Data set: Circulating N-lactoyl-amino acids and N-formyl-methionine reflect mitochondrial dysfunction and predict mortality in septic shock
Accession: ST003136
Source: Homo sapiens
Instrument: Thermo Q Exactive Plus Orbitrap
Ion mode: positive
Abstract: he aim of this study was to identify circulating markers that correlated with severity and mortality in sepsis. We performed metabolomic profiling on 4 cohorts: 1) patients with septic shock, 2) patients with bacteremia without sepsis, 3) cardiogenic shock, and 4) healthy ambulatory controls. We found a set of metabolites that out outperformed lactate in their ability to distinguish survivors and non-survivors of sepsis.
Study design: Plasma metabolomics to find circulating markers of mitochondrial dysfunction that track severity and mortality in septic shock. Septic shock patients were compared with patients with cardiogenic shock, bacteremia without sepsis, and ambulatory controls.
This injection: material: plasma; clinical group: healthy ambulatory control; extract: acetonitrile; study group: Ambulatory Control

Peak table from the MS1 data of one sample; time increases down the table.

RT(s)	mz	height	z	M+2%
376	105.007	4.8e5	-	-
376	251.952	4.5e5	-	-
376	564.909	3.7e5	-	-
377	318.900	1.0e6	-	-
377	422.885	7.5e5	-	-
377	356.913	7.2e5	-	-
377	296.918	6.9e5	-	-
377	400.903	4.6e5	-	-
377	225.035	3.6e5	-	-
377	380.874	3.3e5	-	-
377	128.961	2.8e5	-	-
378	192.074	1.2e6	-	-
378	340.882	6.1e5	-	-
378	140.068	5.7e5	-	-
378	78.956	2.3e5	-	-
378	371.000	2.0e5	-	-
379	464.996	1.2e6	1	13
379	463.016	8.8e5	1	-
379	486.977	7.1e5	-	-
379	441.034	5.3e5	1	-
379	244.079	5.2e5	-	-
379	545.019	2.8e5	-	-
379	488.975	1.1e5	-	-
379	845.000	1.1e5	-	-
379	126.103	7.9e4	-	-
379	251.100	7.6e4	-	-
379	96.068	6.8e4	-	-
380	443.014	1.1e6	1	12
380	695.073	1.0e6	1	34
380	717.055	7.4e5	1	33
380	155.043	7.1e5	-	-
380	217.155	6.8e5	1	-
380	214.059	5.3e5	-	-
380	239.064	4.4e5	-	-
380	151.048	4.4e5	-	-
380	739.036	4.3e5	1	41
380	114.091	3.6e5	-	-
380	159.113	3.2e5	-	-
380	353.023	3.0e5	-	-
380	152.032	2.8e5	-	-
380	114.066	2.8e5	-	-
380	375.005	2.6e5	-	-
380	148.061	2.5e5	-	-
380	165.051	2.5e5	-	-
380	109.060	1.9e5	-	-
380	185.032	1.8e5	-	-
380	263.056	1.7e5	-	-
380	113.071	1.5e5	-	-
380	261.077	1.4e5	-	-
380	779.029	1.4e5	-	-
380	396.987	1.3e5	-	-
380	209.073	1.3e5	-	-
380	367.991	1.3e5	-	-
380	165.063	1.2e5	-	-
380	289.072	1.2e5	-	-
380	227.064	1.2e5	-	-
380	78.765	1.1e5	-	-
380	285.069	1.1e5	-	-
380	271.090	1.0e5	-	-
380	247.004	1.0e5	-	-
380	318.129	9.2e4	-	-
380	263.088	8.8e4	-	-
380	231.066	8.7e4	-	-
380	229.050	7.7e4	-	-
380	115.087	7.2e4	-	-
380	124.024	5.8e4	-	-
382	95.060	1.6e5	-	-
382	288.119	1.3e5	-	-
382	386.124	1.1e5	-	-
382	585.199	1.0e5	-	-
382	375.139	8.2e4	-	-
382	170.085	7.0e4	-	-
382	329.006	6.5e4	-	-
382	324.150	6.4e4	-	-
382	224.095	6.2e4	-	-
383	157.074	2.8e5	-	-
383	194.033	2.6e5	-	-
383	359.124	2.4e5	-	-
383	430.162	1.4e5	-	-
383	93.045	1.0e5	-	-
383	82.052	8.4e4	-	-
383	501.199	7.3e4	-	-
383	276.144	5.9e4	-	-
383	264.091	4.2e4	-	-
383	524.223	4.0e4	-	-
384	171.169	7.7e5	1	-
384	263.124	5.8e5	1	-
384	156.082	1.3e5	-	-
384	632.847	7.2e4	-	-
384	438.916	5.6e4	-	-
384	654.829	5.6e4	-	-
384	486.839	4.8e4	-	-
384	528.850	4.7e4	-	-
384	592.829	4.7e4	-	-
384	504.888	4.3e4	-	-
385	162.113	4.5e5	-	-
385	205.082	2.6e5	-	-
385	81.045	9.0e4	-	-
385	279.045	8.2e4	-	-
385	153.159	7.3e4	-	-
385	135.081	6.3e4	-	-
385	146.926	5.8e4	-	-
385	112.087	5.7e4	-	-
385	552.810	5.6e4	-	-
385	89.042	4.7e4	-	-
385	508.847	4.2e4	-	-
386	257.074	7.4e5	1	-
386	124.087	4.0e5	1	-
386	456.223	3.6e5	1	-
386	279.056	3.3e5	-	-
386	257.062	1.8e5	-	-
386	301.038	1.7e5	-	-
386	76.076	1.6e5	-	-
386	399.128	1.2e5	-	-
386	288.004	1.1e5	-	-
386	323.020	9.9e4	-	-
386	232.129	9.0e4	-	-
386	309.986	6.4e4	-	-
386	363.013	5.7e4	-	-
386	349.110	5.3e4	-	-
386	157.083	5.1e4	-	-
386	170.087	5.1e4	-	-
388	371.187	2.3e5	-	-
388	191.066	1.4e5	-	-
388	337.153	1.4e5	-	-
388	329.031	5.4e4	-	-
388	213.048	4.1e4	-	-
389	184.920	7.3e4	-	-
390	145.097	4.3e5	-	-
390	368.002	1.8e5	-	-
390	156.072	1.2e5	-	-
390	389.984	9.9e4	-	-
390	365.203	8.0e4	-	-
390	342.017	7.2e4	-	-
390	98.071	7.0e4	-	-
390	216.134	6.1e4	-	-
390	375.098	5.9e4	-	-
390	175.119	5.3e4	-	-
391	346.020	6.1e5	1	-
391	204.913	4.3e5	-	-
391	320.035	2.3e5	-	-
391	270.885	2.0e5	-	-
391	298.101	1.9e5	-	-
391	310.877	1.2e5	-	-
391	352.888	8.7e4	-	-
391	371.223	7.0e4	-	-
391	376.849	6.6e4	-	-
391	328.927	6.5e4	-	-
391	500.962	6.2e4	-	-
391	148.097	5.4e4	-	-
391	428.192	4.8e4	-	-
393	298.053	9.8e5	1	8
393	189.087	7.1e5	-	-
393	102.055	4.6e5	-	-
393	435.017	3.9e5	1	14
393	306.852	3.6e5	-	-
393	246.924	2.9e5	-	-
393	120.066	2.9e5	-	-
393	305.146	2.6e5	-	-
393	194.118	2.6e5	1	-
393	144.935	2.1e5	-	-
393	93.065	1.9e5	-	-
393	180.895	1.8e5	-	-
393	111.055	1.8e5	-	-
393	375.187	1.8e5	-	-
393	125.071	1.7e5	-	-
393	108.056	1.4e5	-	-
393	171.076	1.2e5	-	-
393	497.095	9.4e4	-	-
393	285.120	9.2e4	-	-
393	166.916	9.2e4	-	-
393	136.062	7.8e4	-	-
393	90.091	7.3e4	-	-
393	96.044	6.0e4	-	-
393	126.066	5.6e4	-	-
393	152.071	5.4e4	-	-
393	286.866	5.3e4	-	-
393	98.060	4.3e4	-	-
393	115.095	4.2e4	-	-
394	84.045	9.0e5	1	-
394	382.837	8.8e5	-	-
394	132.066	7.7e5	-	-
394	284.870	6.4e5	-	-
394	137.983	5.0e5	-	-
394	205.082	4.3e5	-	-
394	183.965	4.1e5	-	-
394	502.787	3.2e5	-	-
394	404.819	3.1e5	-	-
394	134.045	3.0e5	-	-
394	257.933	2.7e5	-	-
394	217.082	2.5e5	-	-
394	456.999	2.4e5	1	-
394	133.028	2.3e5	-	-
394	240.906	2.2e5	-	-
394	205.118	2.2e5	-	-
394	413.035	2.0e5	-	-
394	278.862	1.9e5	-	-
394	264.884	1.9e5	-	-
394	106.050	1.8e5	-	-
394	236.090	1.7e5	-	-
